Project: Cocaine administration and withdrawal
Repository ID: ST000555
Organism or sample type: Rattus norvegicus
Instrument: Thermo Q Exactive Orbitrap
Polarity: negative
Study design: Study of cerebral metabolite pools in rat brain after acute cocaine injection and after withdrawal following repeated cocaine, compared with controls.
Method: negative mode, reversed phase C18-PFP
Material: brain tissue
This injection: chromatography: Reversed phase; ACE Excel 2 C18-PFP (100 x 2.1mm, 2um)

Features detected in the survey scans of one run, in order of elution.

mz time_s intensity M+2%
350.2 132 2.2e4 -
562.2 132 2.0e4 -
667.1 132 1.6e4 -
445.1 132 1.3e4 -
610.9 132 1.3e4 -
636.2 132 1.1e4 -
339.2 132 1.1e4 -
351.2 132 1.0e4 -
281.2 132 9.9e3 -
353.2 132 9.6e3 -
612.0 132 8.9e3 -
528.4 132 8.1e3 -
444.2 132 8.0e3 -
197.1 132 7.9e3 -
894.2 132 7.6e3 -
384.0 132 7.3e3 -
179.2 132 7.0e3 -
481.2 132 6.8e3 -
877.4 132 6.7e3 -
782.2 132 6.6e3 -
174.0 132 6.3e3 -
162.1 132 5.8e3 -
724.1 133 2.4e4 -
505.1 133 2.0e4 -
463.1 133 1.2e4 -
655.2 133 1.2e4 -
591.1 133 8.1e3 -
669.2 133 8.0e3 -
330.2 133 7.7e3 -
673.1 133 7.0e3 -
279.2 133 6.7e3 -
219.2 133 6.4e3 -
886.1 133 5.9e3 -
601.2 133 5.7e3 -
265.1 133 1.3e4 -
328.2 133 1.1e4 -
619.2 133 7.7e3 -
527.2 133 7.3e3 -
765.5 133 7.2e3 -
660.3 133 6.8e3 -
521.3 133 6.6e3 -
876.3 133 6.5e3 -
759.3 133 6.3e3 -
694.2 133 5.8e3 -
866.4 133 5.8e3 -
779.2 133 5.7e3 -
276.2 134 9.0e3 -
580.1 134 5.9e3 -
297.1 134 2.3e4 -
288.1 134 1.4e4 -
722.2 134 6.6e3 -
712.9 135 3.3e4 -
458.1 135 2.5e4 -
712.3 135 1.0e4 -
378.2 135 9.0e3 -
454.1 135 7.3e3 -
795.1 135 6.8e3 -
583.5 135 5.8e3 -
461.2 135 1.9e4 -
770.7 135 1.1e4 -
227.2 135 7.5e3 -
837.0 135 5.9e3 -
373.1 136 3.7e4 -
414.2 136 3.6e4 -
729.4 136 6.7e3 -
731.0 136 6.5e3 -
718.1 136 6.4e3 -
716.2 136 6.3e3 -
797.2 136 5.7e3 -
358.1 136 3.3e4 -
367.2 136 1.5e4 -
122.1 136 1.4e4 -
609.0 136 1.1e4 -
460.2 136 8.4e3 -
380.2 136 8.0e3 -
607.2 136 7.2e3 -
606.1 136 6.8e3 -
826.1 136 5.8e3 -
455.2 137 1.2e4 -
283.3 137 7.8e3 -
271.1 137 7.7e3 -
411.2 137 7.2e3 -
285.1 137 5.7e3 -
282.2 137 1.7e4 -
521.2 137 1.1e4 -
784.1 138 3.1e4 13
311.2 138 6.2e3 -
806.2 138 5.8e3 -
443.8 138 1.1e4 -
831.2 138 9.0e3 -
254.1 138 7.2e3 -
516.2 138 7.2e3 -
384.2 139 1.4e4 -
450.2 139 1.3e4 -
192.1 139 1.2e4 -
388.3 139 9.3e3 -
932.1 139 7.4e3 -
332.3 139 6.9e3 -
396.2 139 6.7e3 -
639.2 139 6.1e3 -
